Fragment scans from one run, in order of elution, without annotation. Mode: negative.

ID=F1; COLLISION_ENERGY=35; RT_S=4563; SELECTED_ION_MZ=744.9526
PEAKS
(277.3344 | 7)
(278.2450 | 3)
(279.2490 | 11)
(280.2977 | 4)
(414.1547 | 2)
(415.5019 | 3)
(507.2249 | 59)
(508.3658 | 100)
(509.3935 | 4)
(677.1566 | 2)
(681.0669 | 61)
(724.9444 | 4)
(726.7114 | 3)
END

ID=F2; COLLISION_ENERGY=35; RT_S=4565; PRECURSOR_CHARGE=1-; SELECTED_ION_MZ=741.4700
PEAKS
(253.2260 | 7)
(277.3229 | 14)
(505.3815 | 100)
(697.0392 | 4)
(712.5085 | 3)
(723.3766 | 2)
END

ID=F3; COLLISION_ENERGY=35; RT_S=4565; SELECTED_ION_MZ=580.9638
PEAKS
(169.0880 | 21)
(268.8432 | 18)
(280.8449 | 70)
(293.3260 | 13)
(319.1771 | 25)
(331.0914 | 66)
(336.1280 | 13)
(339.4152 | 14)
(379.3665 | 14)
(380.9799 | 100)
(381.9980 | 31)
(395.4366 | 18)
(424.3063 | 15)
(430.9473 | 15)
(433.3391 | 13)
(441.1797 | 14)
(451.7048 | 23)
(517.9362 | 20)
(518.9517 | 42)
(523.7672 | 65)
(525.0499 | 18)
(537.1987 | 26)
(542.2840 | 17)
(561.2318 | 15)
(562.1894 | 40)
(563.0179 | 79)
(563.6281 | 15)
(576.5408 | 27)
END

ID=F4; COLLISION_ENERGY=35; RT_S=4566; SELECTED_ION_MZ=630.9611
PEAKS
(224.1185 | 11)
(229.1305 | 13)
(281.0211 | 26)
(355.1798 | 12)
(379.6757 | 13)
(381.1148 | 98)
(431.1578 | 55)
(433.3887 | 19)
(459.0967 | 14)
(471.2974 | 16)
(481.2507 | 23)
(498.4693 | 12)
(499.2045 | 10)
(534.9031 | 17)
(539.9024 | 30)
(549.6496 | 14)
(567.2008 | 36)
(569.2013 | 17)
(571.3397 | 28)
(572.3136 | 21)
(585.0610 | 33)
(586.3047 | 33)
(587.1301 | 33)
(591.1627 | 18)
(595.5024 | 23)
(599.5822 | 17)
(610.9918 | 31)
(612.4979 | 100)
END

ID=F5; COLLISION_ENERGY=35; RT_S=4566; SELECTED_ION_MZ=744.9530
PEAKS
(253.2904 | 2)
(255.3149 | 5)
(256.3072 | 3)
(277.2430 | 6)
(280.2741 | 4)
(391.4653 | 2)
(414.4081 | 3)
(415.7768 | 3)
(488.3571 | 3)
(507.3737 | 75)
(508.3763 | 100)
(509.3399 | 3)
(680.9189 | 76)
(698.2704 | 2)
(700.8126 | 4)
(726.4316 | 4)
END

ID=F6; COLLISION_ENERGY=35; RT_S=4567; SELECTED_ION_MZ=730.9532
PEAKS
(274.8983 | 12)
(277.2857 | 23)
(281.1066 | 70)
(319.2628 | 53)
(330.9771 | 72)
(381.1618 | 18)
(443.4226 | 12)
(515.3058 | 14)
(531.2546 | 13)
(558.1703 | 29)
(562.2849 | 14)
(603.0961 | 28)
(627.1531 | 15)
(658.9301 | 30)
(667.6901 | 32)
(672.7097 | 34)
(684.5547 | 54)
(685.3646 | 26)
(687.2042 | 100)
(688.4786 | 15)
(693.6680 | 31)
(694.3505 | 37)
(707.8240 | 35)
(711.1072 | 38)
(712.5776 | 60)
(713.4016 | 14)
(726.8901 | 14)
(729.2043 | 12)
END

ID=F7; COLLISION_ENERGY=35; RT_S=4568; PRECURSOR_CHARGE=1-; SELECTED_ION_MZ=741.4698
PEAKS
(277.1701 | 15)
(413.3298 | 2)
(487.0956 | 3)
(505.2382 | 100)
(684.5468 | 2)
(722.7675 | 3)
END

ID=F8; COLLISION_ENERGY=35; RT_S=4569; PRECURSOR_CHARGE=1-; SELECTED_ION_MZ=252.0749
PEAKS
(107.0092 | 16)
(149.9489 | 10)
(182.0777 | 22)
(183.0406 | 14)
(206.0540 | 10)
(207.0771 | 27)
(208.2567 | 100)
(209.1290 | 33)
(210.1850 | 30)
(223.0018 | 93)
(224.1905 | 92)
(236.0624 | 7)
END

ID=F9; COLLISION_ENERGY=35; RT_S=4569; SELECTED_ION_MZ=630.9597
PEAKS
(281.0567 | 100)
(291.3644 | 13)
(326.3378 | 24)
(337.1512 | 20)
(369.0959 | 51)
(379.3115 | 44)
(381.0577 | 84)
(399.2908 | 43)
(430.9587 | 46)
(432.3759 | 19)
(457.2042 | 16)
(480.7250 | 24)
(485.2329 | 21)
(500.8419 | 33)
(526.3906 | 44)
(532.1575 | 33)
(551.4140 | 20)
(568.6467 | 34)
(569.3590 | 25)
(571.1076 | 22)
(572.0098 | 21)
(584.3864 | 48)
(600.7217 | 16)
(602.3285 | 13)
(602.9830 | 33)
(611.0261 | 38)
(612.3365 | 26)
(615.3471 | 18)
END

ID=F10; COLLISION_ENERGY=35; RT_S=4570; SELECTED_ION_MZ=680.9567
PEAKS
(281.0737 | 39)
(330.8228 | 35)
(340.2648 | 19)
(343.0869 | 28)
(373.3424 | 32)
(408.8748 | 11)
(413.1126 | 19)
(431.1328 | 100)
(505.8756 | 21)
(531.1293 | 23)
(561.5860 | 21)
(576.4448 | 56)
(591.0045 | 75)
(592.3495 | 12)
(596.3173 | 28)
(603.3900 | 11)
(606.1334 | 12)
(612.2120 | 14)
(634.0212 | 11)
(635.1693 | 65)
(637.3655 | 66)
(640.8096 | 15)
(644.4959 | 30)
(645.7109 | 33)
(655.9577 | 24)
(661.0166 | 14)
(663.3588 | 54)
(672.3928 | 18)
END

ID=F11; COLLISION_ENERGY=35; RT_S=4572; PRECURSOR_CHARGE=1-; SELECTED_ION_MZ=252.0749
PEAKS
(86.9589 | 4)
(168.1733 | 5)
(180.0200 | 4)
(182.0198 | 7)
(207.1758 | 16)
(208.1653 | 100)
(222.1815 | 6)
(223.2379 | 13)
(224.0888 | 92)
(235.9050 | 19)
(238.1226 | 9)
END

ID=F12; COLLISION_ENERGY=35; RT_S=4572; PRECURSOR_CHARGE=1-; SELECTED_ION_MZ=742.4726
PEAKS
(412.2618 | 3)
(456.0717 | 2)
(505.3306 | 100)
(506.3666 | 53)
(599.4869 | 2)
(696.2186 | 7)
(724.1545 | 4)
END

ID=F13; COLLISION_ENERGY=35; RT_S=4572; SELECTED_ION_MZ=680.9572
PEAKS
(281.1275 | 75)
(321.0344 | 30)
(327.3698 | 32)
(330.9264 | 23)
(381.0609 | 32)
(391.1948 | 20)
(431.0071 | 32)
(481.0441 | 71)
(576.9185 | 18)
(580.1400 | 19)
(591.0771 | 18)
(607.5408 | 51)
(609.6519 | 31)
(612.4947 | 56)
(622.2974 | 35)
(635.0011 | 100)
(636.3148 | 19)
(637.4395 | 24)
(645.1048 | 19)
(646.8651 | 19)
(652.3609 | 55)
(653.4990 | 18)
(661.0084 | 54)
(662.4344 | 52)
(663.3936 | 40)
(665.9584 | 19)
(668.7345 | 19)
(671.4876 | 32)
END

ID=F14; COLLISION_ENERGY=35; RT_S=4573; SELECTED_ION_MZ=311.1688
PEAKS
(125.1053 | 2)
(143.1750 | 2)
(152.9463 | 2)
(169.8266 | 3)
(182.9828 | 100)
(183.9420 | 10)
(197.1879 | 9)
(198.1369 | 7)
(204.9723 | 4)
(211.1007 | 4)
(212.1215 | 5)
(223.0350 | 4)
(239.2174 | 4)
(240.1021 | 3)
(247.3136 | 5)
(249.1537 | 5)
(265.1040 | 5)
(267.1472 | 32)
(275.1628 | 6)
(291.1317 | 2)
(293.2082 | 63)
(295.1570 | 4)
END

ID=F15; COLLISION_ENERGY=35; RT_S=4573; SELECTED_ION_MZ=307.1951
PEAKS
(97.0107 | 100)
(139.1104 | 6)
(179.0942 | 2)
(192.9888 | 2)
(219.2773 | 8)
(241.2131 | 3)
(260.8696 | 12)
(263.0462 | 39)
(266.1404 | 7)
(271.0016 | 7)
(289.1750 | 61)
(291.2215 | 5)
END

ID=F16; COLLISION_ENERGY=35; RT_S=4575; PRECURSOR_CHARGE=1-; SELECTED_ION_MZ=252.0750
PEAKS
(112.9971 | 18)
(153.1777 | 19)
(180.1546 | 22)
(183.1348 | 16)
(183.8607 | 14)
(190.1843 | 14)
(194.0386 | 13)
(195.0842 | 26)
(207.2212 | 53)
(208.0500 | 31)
(208.9302 | 55)
(210.2590 | 13)
(221.9200 | 13)
(223.1736 | 100)
(232.2845 | 9)
(234.0261 | 16)
(235.1438 | 30)
(237.1619 | 53)
END

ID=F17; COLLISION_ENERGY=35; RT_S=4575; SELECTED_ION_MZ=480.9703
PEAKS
(153.1223 | 10)
(169.0265 | 26)
(193.0611 | 9)
(253.3011 | 14)
(281.0793 | 100)
(281.9844 | 11)
(283.1427 | 7)
(297.2639 | 6)
(311.0796 | 20)
(317.0367 | 9)
(325.2386 | 8)
(331.2075 | 49)
(335.2979 | 11)
(351.1425 | 10)
(363.3837 | 7)
(367.2093 | 10)
(380.8546 | 8)
(413.2704 | 8)
(419.6532 | 29)
(421.3399 | 17)
(422.7574 | 23)
(434.4283 | 28)
(435.2084 | 13)
(437.3608 | 41)
(456.2262 | 10)
(462.1150 | 38)
(462.9660 | 43)
(471.1389 | 11)
END

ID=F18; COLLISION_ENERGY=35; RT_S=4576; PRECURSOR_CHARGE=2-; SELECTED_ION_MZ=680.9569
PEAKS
(269.1163 | 17)
(279.1865 | 100)
(317.5688 | 16)
(331.1125 | 13)
(361.3221 | 17)
(367.2250 | 31)
(399.1006 | 13)
(431.2401 | 66)
(481.2067 | 23)
(482.1032 | 25)
(517.3118 | 29)
(536.6547 | 14)
(545.0369 | 17)
(551.3537 | 21)
(553.8631 | 13)
(577.4132 | 37)
(581.3076 | 24)
(621.8535 | 15)
(628.3421 | 14)
(632.6616 | 79)
(634.0767 | 27)
(636.8039 | 35)
(637.5226 | 14)
(644.9147 | 12)
(648.4131 | 20)
(658.3727 | 19)
(661.1431 | 26)
(665.9425 | 39)
END

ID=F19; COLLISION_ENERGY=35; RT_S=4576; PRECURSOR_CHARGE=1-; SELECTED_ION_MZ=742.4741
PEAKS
(277.2560 | 13)
(279.2966 | 2)
(282.3152 | 3)
(412.4211 | 3)
(413.2155 | 2)
(414.1723 | 3)
(487.5924 | 2)
(488.3082 | 2)
(505.2205 | 100)
(506.3852 | 64)
(651.8976 | 2)
(686.2015 | 4)
(696.3193 | 5)
(698.2366 | 5)
(723.3815 | 2)
(724.1954 | 3)
END

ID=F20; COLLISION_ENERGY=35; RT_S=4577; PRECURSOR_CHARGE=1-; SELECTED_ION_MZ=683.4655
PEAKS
(251.1971 | 3)
(277.2842 | 100)
(335.4028 | 4)
(353.0327 | 6)
(382.7194 | 2)
(396.7380 | 3)
(403.3675 | 2)
(411.1363 | 7)
(423.3929 | 14)
(431.5247 | 8)
(447.2648 | 9)
(467.4836 | 6)
(505.9960 | 2)
(510.4890 | 3)
(583.0021 | 2)
(603.0757 | 5)
(609.2726 | 4)
(623.2618 | 4)
(625.3513 | 5)
(626.1209 | 5)
(637.5227 | 11)
(642.9913 | 4)
(646.4277 | 2)
(647.4486 | 5)
(649.3883 | 8)
(663.0661 | 18)
(663.9048 | 3)
(665.5757 | 20)
END

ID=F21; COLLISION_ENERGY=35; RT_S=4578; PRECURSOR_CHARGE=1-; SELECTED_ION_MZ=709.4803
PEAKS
(279.3101 | 100)
(447.2905 | 11)
(448.3228 | 7)
(569.1187 | 3)
(625.8585 | 2)
(642.0414 | 2)
(643.0513 | 2)
(655.0536 | 4)
(664.0695 | 4)
(665.9246 | 4)
(689.9841 | 3)
(691.3356 | 7)
(692.0861 | 5)
END

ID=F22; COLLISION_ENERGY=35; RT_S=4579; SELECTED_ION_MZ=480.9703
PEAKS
(169.0052 | 51)
(201.1079 | 17)
(235.0881 | 11)
(245.2150 | 20)
(274.3158 | 21)
(281.0920 | 100)
(320.8992 | 15)
(323.2279 | 11)
(331.0471 | 40)
(353.2926 | 16)
(369.0923 | 12)
(393.3355 | 34)
(396.9845 | 13)
(411.3502 | 18)
(413.2532 | 15)
(419.3857 | 53)
(420.4028 | 42)
(421.0779 | 48)
(423.2887 | 29)
(433.2220 | 14)
(435.4343 | 30)
(437.3748 | 45)
(445.2404 | 24)
(446.4660 | 14)
(453.7011 | 12)
(460.8845 | 14)
(462.6622 | 82)
(463.4641 | 67)
END

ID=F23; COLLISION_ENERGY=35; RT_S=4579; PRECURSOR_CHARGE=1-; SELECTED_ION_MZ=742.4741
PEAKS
(253.2780 | 2)
(277.2444 | 18)
(278.3472 | 7)
(412.3768 | 5)
(487.4500 | 4)
(505.2949 | 100)
(506.3486 | 70)
(591.1253 | 3)
(696.3440 | 8)
(697.2183 | 2)
(698.5421 | 3)
(724.2543 | 7)
END

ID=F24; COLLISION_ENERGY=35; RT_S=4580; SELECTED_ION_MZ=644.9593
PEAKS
(412.2037 | 3)
(557.3743 | 3)
(564.1238 | 2)
(581.1235 | 100)
(608.2708 | 7)
(609.3659 | 3)
(625.0764 | 4)
(626.5317 | 5)
(627.3054 | 3)
END

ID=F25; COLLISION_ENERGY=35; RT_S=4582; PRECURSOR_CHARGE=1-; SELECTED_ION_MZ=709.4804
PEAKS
(279.3195 | 100)
(280.2451 | 32)
(447.1491 | 5)
(448.3447 | 13)
(485.5272 | 2)
(629.4552 | 2)
(636.4058 | 3)
(641.9238 | 4)
(666.1524 | 5)
(676.4782 | 9)
(690.8749 | 3)
(693.1072 | 3)
END

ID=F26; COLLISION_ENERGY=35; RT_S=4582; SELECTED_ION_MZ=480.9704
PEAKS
(169.0217 | 38)
(219.1627 | 10)
(231.1042 | 8)
(255.9572 | 8)
(273.2647 | 10)
(281.1057 | 100)
(293.3466 | 30)
(331.0408 | 81)
(351.4084 | 18)
(352.9094 | 11)
(389.3802 | 9)
(390.1565 | 20)
(393.4044 | 20)
(400.0818 | 20)
(403.2968 | 7)
(412.7630 | 9)
(413.3825 | 16)
(419.5141 | 49)
(421.3252 | 20)
(434.9561 | 47)
(437.0737 | 68)
(444.2761 | 10)
(451.4341 | 18)
(453.2685 | 27)
(454.4051 | 21)
(462.2569 | 21)
(463.3692 | 71)
(464.3457 | 8)
END

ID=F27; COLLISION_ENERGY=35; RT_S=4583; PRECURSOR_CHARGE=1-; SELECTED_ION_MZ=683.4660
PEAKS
(251.2233 | 3)
(253.1157 | 6)
(255.2959 | 45)
(277.1844 | 100)
(279.1960 | 23)
(371.2899 | 3)
(381.1874 | 4)
(423.4065 | 5)
(459.3585 | 3)
(565.7084 | 6)
(592.6162 | 2)
(598.7623 | 3)
(608.0453 | 4)
(610.2175 | 5)
(615.1761 | 12)
(618.0911 | 4)
(621.1465 | 4)
(622.8420 | 6)
(625.5657 | 8)
(626.2061 | 4)
(637.0003 | 10)
(638.0497 | 4)
(639.5179 | 5)
(647.1283 | 4)
(655.6632 | 2)
(662.8563 | 4)
(665.4067 | 10)
(675.4788 | 6)
END

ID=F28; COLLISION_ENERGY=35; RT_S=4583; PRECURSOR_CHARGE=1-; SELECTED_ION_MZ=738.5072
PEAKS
(279.3300 | 100)
(378.2081 | 2)
(431.1600 | 5)
(458.3192 | 24)
(476.1055 | 10)
(481.3890 | 4)
(597.5562 | 3)
(631.0265 | 14)
(648.9665 | 4)
(670.9334 | 4)
(691.5669 | 9)
(692.2812 | 10)
(694.3869 | 8)
(695.2672 | 2)
(697.1852 | 7)
(699.8836 | 2)
(702.2927 | 2)
(718.1647 | 8)
(720.1569 | 13)
END

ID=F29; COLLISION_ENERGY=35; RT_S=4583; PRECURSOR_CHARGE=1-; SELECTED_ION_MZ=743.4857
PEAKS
(256.0841 | 2)
(277.3218 | 4)
(279.2617 | 2)
(280.3354 | 2)
(506.9257 | 7)
(508.2516 | 24)
(509.2843 | 18)
(681.0342 | 100)
(698.8380 | 3)
(699.5010 | 2)
(701.5675 | 3)
(711.5207 | 4)
(725.0084 | 3)
END

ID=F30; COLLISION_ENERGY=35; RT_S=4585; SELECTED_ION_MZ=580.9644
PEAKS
(168.9592 | 20)
(218.8294 | 12)
(250.9221 | 12)
(269.1234 | 29)
(281.0748 | 47)
(319.0627 | 16)
(331.1505 | 51)
(353.1050 | 7)
(381.0015 | 100)
(391.2949 | 8)
(426.3121 | 7)
(431.2970 | 24)
(465.5547 | 11)
(477.4512 | 27)
(494.8845 | 16)
(495.4999 | 17)
(519.3610 | 23)
(521.8826 | 16)
(534.3602 | 29)
(537.4199 | 21)
(544.2174 | 16)
(545.1672 | 6)
(546.2764 | 13)
(549.4858 | 9)
(551.2301 | 9)
(552.2598 | 9)
(562.9766 | 35)
(563.8201 | 26)
END

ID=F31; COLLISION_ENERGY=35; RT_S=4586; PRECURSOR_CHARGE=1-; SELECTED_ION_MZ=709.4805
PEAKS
(279.2970 | 100)
(281.3181 | 3)
(282.3077 | 3)
(447.3578 | 6)
(448.3526 | 5)
(664.0987 | 4)
END

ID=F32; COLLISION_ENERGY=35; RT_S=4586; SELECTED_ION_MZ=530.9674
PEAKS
(169.0486 | 33)
(218.9560 | 18)
(243.1397 | 14)
(257.9853 | 11)
(260.8637 | 19)
(269.0774 | 51)
(281.1547 | 12)
(311.2919 | 25)
(315.3126 | 14)
(331.0854 | 100)
(353.8266 | 20)
(360.3845 | 13)
(370.8191 | 13)
(381.0277 | 63)
(382.1591 | 17)
(409.2383 | 24)
(417.3080 | 14)
(434.2590 | 48)
(435.2905 | 31)
(443.2039 | 15)
(462.4141 | 26)
(471.3683 | 49)
(484.3926 | 35)
(487.3401 | 76)
(494.2748 | 32)
(497.4757 | 17)
(513.2405 | 16)
(515.2462 | 12)
END

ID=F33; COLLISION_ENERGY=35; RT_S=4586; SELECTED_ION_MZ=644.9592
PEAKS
(563.3687 | 2)
(576.9261 | 2)
(581.0434 | 100)
(586.5439 | 3)
(599.0146 | 4)
(600.9019 | 4)
(608.3950 | 5)
(625.0505 | 6)
END

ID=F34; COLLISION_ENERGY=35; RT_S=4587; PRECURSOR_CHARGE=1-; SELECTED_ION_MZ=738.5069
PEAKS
(271.2220 | 5)
(279.3081 | 100)
(336.0327 | 4)
(402.0671 | 2)
(408.1398 | 6)
(409.8971 | 5)
(437.2442 | 3)
(452.3730 | 4)
(458.4665 | 10)
(476.2433 | 2)
(486.1378 | 2)
(613.6425 | 2)
(618.1536 | 3)
(631.0706 | 22)
(645.6670 | 3)
(657.4377 | 3)
(670.0692 | 4)
(679.1407 | 2)
(692.1127 | 23)
(692.9836 | 6)
(694.4332 | 3)
(706.7757 | 3)
(714.7593 | 7)
(717.9035 | 5)
(736.8139 | 3)
END

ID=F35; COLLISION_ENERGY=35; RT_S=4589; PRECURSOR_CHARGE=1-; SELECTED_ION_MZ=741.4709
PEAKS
(253.1430 | 3)
(277.2431 | 15)
(413.3492 | 2)
(505.3441 | 100)
(695.2713 | 3)
END

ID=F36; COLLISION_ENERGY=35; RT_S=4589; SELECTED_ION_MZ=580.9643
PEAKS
(225.1560 | 21)
(230.9643 | 28)
(269.2426 | 16)
(281.1290 | 53)
(295.1999 | 18)
(318.2876 | 18)
(318.9866 | 15)
(331.7896 | 31)
(358.8325 | 11)
(366.3926 | 22)
(377.0289 | 22)
(381.0508 | 100)
(397.4410 | 17)
(430.9347 | 15)
(464.8956 | 27)
(485.3495 | 11)
(501.1980 | 10)
(522.0358 | 19)
(535.1320 | 59)
(536.3312 | 27)
(537.5207 | 49)
(542.1653 | 22)
(547.3440 | 15)
(553.2855 | 10)
(559.2951 | 13)
(561.0753 | 14)
(562.6470 | 31)
(563.6298 | 26)
END

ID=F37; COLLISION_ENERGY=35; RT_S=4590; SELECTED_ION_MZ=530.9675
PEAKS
(168.9385 | 27)
(243.2696 | 9)
(245.8507 | 12)
(269.1411 | 11)
(281.0265 | 66)
(281.8046 | 14)
(331.0389 | 100)
(340.2483 | 13)
(341.2183 | 14)
(354.3054 | 18)
(381.0181 | 56)
(417.1262 | 9)
(433.3466 | 14)
(434.1198 | 33)
(437.2335 | 9)
(443.2747 | 15)
(471.3830 | 26)
(473.1315 | 9)
(477.2399 | 10)
(479.2354 | 39)
(480.3041 | 15)
(481.6727 | 10)
(485.0405 | 67)
(487.0635 | 14)
(494.2523 | 61)
(495.3784 | 19)
(512.1476 | 63)
(512.8803 | 17)
END

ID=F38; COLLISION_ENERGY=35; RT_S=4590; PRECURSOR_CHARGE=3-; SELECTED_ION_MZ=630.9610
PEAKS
(219.1336 | 31)
(243.2022 | 21)
(261.2227 | 31)
(281.0104 | 51)
(299.2682 | 24)
(330.9529 | 71)
(381.1253 | 88)
(384.3368 | 20)
(411.2516 | 60)
(412.6899 | 18)
(430.7507 | 32)
(431.3719 | 17)
(432.5478 | 24)
(460.0796 | 17)
(483.1034 | 36)
(528.3799 | 20)
(530.1452 | 36)
(549.3973 | 35)
(569.7492 | 29)
(572.9720 | 37)
(584.4565 | 100)
(586.1430 | 28)
(587.3802 | 52)
(592.1581 | 17)
(593.9639 | 25)
(612.2875 | 50)
(613.5638 | 48)
(1070.6154 | 58)
END

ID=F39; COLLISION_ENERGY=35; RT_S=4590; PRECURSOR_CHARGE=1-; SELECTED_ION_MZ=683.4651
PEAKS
(253.1631 | 20)
(255.2876 | 32)
(277.2362 | 100)
(364.3820 | 4)
(384.1072 | 4)
(421.4109 | 6)
(423.4304 | 30)
(431.4723 | 3)
(443.1523 | 4)
(447.0902 | 16)
(457.2237 | 5)
(491.3254 | 4)
(515.5543 | 5)
(537.3348 | 5)
(554.8694 | 5)
(603.6073 | 10)
(607.7615 | 3)
(623.3109 | 12)
(626.1241 | 6)
(627.6095 | 10)
(634.2092 | 4)
(637.1130 | 22)
(638.2195 | 3)
(647.6324 | 9)
(665.4360 | 9)
(674.2692 | 7)
(681.3460 | 4)
(683.4656 | 8)
END

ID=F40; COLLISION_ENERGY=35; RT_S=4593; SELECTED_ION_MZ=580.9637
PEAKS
(169.1035 | 15)
(189.2364 | 10)
(269.0966 | 7)
(281.0713 | 100)
(282.0844 | 6)
(331.0474 | 21)
(343.0449 | 6)
(377.3776 | 10)
(380.9332 | 40)
(382.1222 | 8)
(407.2351 | 5)
(411.0782 | 6)
(431.0166 | 11)
(448.1425 | 14)
(459.4525 | 10)
(466.7844 | 6)
(483.9650 | 10)
(512.4995 | 9)
(517.0256 | 9)
(518.2849 | 8)
(519.8279 | 16)
(534.2817 | 8)
(535.9341 | 36)
(537.1999 | 25)
(538.1382 | 9)
(540.8281 | 5)
(562.3506 | 48)
(563.4513 | 22)
END

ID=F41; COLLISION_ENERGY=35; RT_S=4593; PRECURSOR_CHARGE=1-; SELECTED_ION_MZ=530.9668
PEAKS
(170.8969 | 11)
(202.9684 | 11)
(235.1173 | 11)
(256.1190 | 24)
(269.1428 | 43)
(281.0169 | 100)
(289.3098 | 15)
(331.0217 | 68)
(341.1996 | 20)
(363.9293 | 12)
(381.2534 | 56)
(384.8743 | 12)
(416.4772 | 13)
(425.3396 | 15)
(454.3078 | 12)
(455.2024 | 12)
(463.3887 | 18)
(468.0237 | 14)
(471.5003 | 11)
(484.9453 | 79)
(494.6995 | 41)
(500.5439 | 22)
(511.1357 | 28)
(512.4142 | 27)
(513.0430 | 32)
(514.0667 | 23)
(516.5550 | 12)
(517.2916 | 15)
END

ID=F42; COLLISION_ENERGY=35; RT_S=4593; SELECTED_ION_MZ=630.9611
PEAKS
(219.2158 | 17)
(280.8844 | 17)
(381.0837 | 56)
(385.3523 | 19)
(401.3129 | 17)
(411.3502 | 42)
(426.2009 | 39)
(472.6718 | 32)
(500.3948 | 65)
(517.2249 | 54)
(522.1059 | 49)
(534.1696 | 38)
(548.8765 | 24)
(556.8578 | 20)
(558.4562 | 83)
(559.2780 | 22)
(565.0026 | 21)
(572.0447 | 21)
(583.8832 | 71)
(585.4106 | 35)
(586.3882 | 91)
(586.9983 | 49)
(595.1407 | 20)
(597.3015 | 63)
(611.0011 | 90)
(612.3203 | 28)
(612.9827 | 41)
(621.9614 | 100)
END

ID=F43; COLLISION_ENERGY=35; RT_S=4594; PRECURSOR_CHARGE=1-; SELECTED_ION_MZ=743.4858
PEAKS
(279.1890 | 8)
(490.2389 | 3)
(507.3427 | 16)
(508.3918 | 26)
(509.4832 | 22)
(608.9075 | 3)
(616.9200 | 4)
(681.0005 | 100)
(701.0054 | 11)
(725.1085 | 6)
END

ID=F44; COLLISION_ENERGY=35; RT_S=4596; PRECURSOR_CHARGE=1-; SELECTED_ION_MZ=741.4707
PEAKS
(253.1679 | 3)
(277.2872 | 12)
(505.2945 | 100)
END

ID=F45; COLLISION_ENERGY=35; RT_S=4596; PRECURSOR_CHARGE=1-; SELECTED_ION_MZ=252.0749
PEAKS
(152.0474 | 34)
(169.1342 | 19)
(181.0060 | 16)
(196.1362 | 27)
(198.9992 | 12)
(207.0448 | 9)
(208.0434 | 59)
(209.0950 | 19)
(210.2535 | 100)
(224.0345 | 63)
(234.1624 | 41)
(236.2254 | 24)
END

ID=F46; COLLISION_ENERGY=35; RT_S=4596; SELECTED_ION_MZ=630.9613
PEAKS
(185.0794 | 13)
(257.0031 | 11)
(273.1198 | 10)
(279.2760 | 13)
(281.1253 | 57)
(299.2500 | 13)
(331.2609 | 9)
(368.9083 | 13)
(381.2517 | 12)
(412.2726 | 13)
(418.1422 | 10)
(427.3806 | 10)
(431.1300 | 16)
(465.1153 | 15)
(493.2192 | 10)
(499.2186 | 16)
(525.4264 | 15)
(538.6274 | 32)
(571.0700 | 11)
(584.1210 | 100)
(587.5324 | 32)
(593.2800 | 9)
(594.6371 | 21)
(596.2957 | 10)
(608.2150 | 14)
(611.1148 | 30)
(612.5018 | 48)
(613.2361 | 25)
END

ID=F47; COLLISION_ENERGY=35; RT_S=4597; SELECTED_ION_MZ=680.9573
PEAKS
(219.0785 | 53)
(281.0768 | 88)
(331.0634 | 48)
(378.1615 | 28)
(381.0966 | 40)
(407.1541 | 54)
(431.1641 | 19)
(481.0247 | 36)
(495.3467 | 41)
(507.5524 | 47)
(529.0967 | 78)
(531.1481 | 27)
(590.3922 | 43)
(591.6163 | 18)
(594.1727 | 34)
(600.5764 | 21)
(617.3411 | 32)
(618.6426 | 36)
(624.1203 | 29)
(635.5196 | 100)
(636.6795 | 43)
(637.5721 | 17)
(644.7679 | 45)
(656.6465 | 21)
(657.6026 | 17)
(661.3010 | 84)
(662.8531 | 47)
(663.5027 | 62)
END

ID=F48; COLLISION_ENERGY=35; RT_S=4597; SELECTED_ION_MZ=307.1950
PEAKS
(97.0088 | 100)
(138.0691 | 7)
(141.0516 | 3)
(145.1346 | 5)
(153.1571 | 3)
(157.0833 | 2)
(174.8168 | 3)
(219.1884 | 4)
(223.1247 | 7)
(241.1331 | 3)
(245.1945 | 3)
(247.2487 | 7)
(261.1119 | 7)
(263.0644 | 32)
(264.0268 | 6)
(271.1660 | 2)
(287.0867 | 14)
(289.0248 | 20)
END

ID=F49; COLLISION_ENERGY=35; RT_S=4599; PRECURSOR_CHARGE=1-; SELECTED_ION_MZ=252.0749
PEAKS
(79.9928 | 4)
(98.9756 | 3)
(150.9948 | 4)
(152.0974 | 3)
(167.0875 | 3)
(179.1142 | 4)
(181.1507 | 1)
(182.0037 | 5)
(208.0780 | 24)
(209.1595 | 11)
(210.1885 | 5)
(221.2625 | 2)
(223.2200 | 3)
(224.0416 | 1)
(225.1377 | 2)
(232.0548 | 2)
(252.0787 | 100)
END

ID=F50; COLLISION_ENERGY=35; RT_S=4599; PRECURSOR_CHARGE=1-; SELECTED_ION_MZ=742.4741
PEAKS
(277.1930 | 5)
(278.3110 | 7)
(463.2108 | 3)
(505.2352 | 100)
(506.3524 | 65)
(507.4117 | 3)
(646.1964 | 3)
(676.6894 | 2)
(696.4517 | 2)
(698.2574 | 5)
(723.7443 | 4)
(724.5267 | 2)
END

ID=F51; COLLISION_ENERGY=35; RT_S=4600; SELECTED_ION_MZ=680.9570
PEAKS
(219.0025 | 20)
(271.1893 | 59)
(279.0935 | 55)
(280.9731 | 61)
(307.2612 | 31)
(331.3422 | 20)
(371.1118 | 16)
(381.3706 | 42)
(389.1166 | 14)
(414.2476 | 40)
(419.1345 | 21)
(431.3071 | 46)
(447.3525 | 20)
(480.9804 | 61)
(486.1452 | 16)
(497.4760 | 83)
(532.1584 | 16)
(584.5284 | 19)
(591.3406 | 36)
(600.9468 | 19)
(605.6030 | 21)
(611.1268 | 17)
(617.2912 | 36)
(635.1473 | 31)
(636.9053 | 44)
(643.3194 | 46)
(645.6976 | 28)
(660.9883 | 100)
END

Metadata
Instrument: LTQ-FT (Thermo Fisher Scientific)
Sample: a blank or control run
Title: LC-MS analysis of parsley
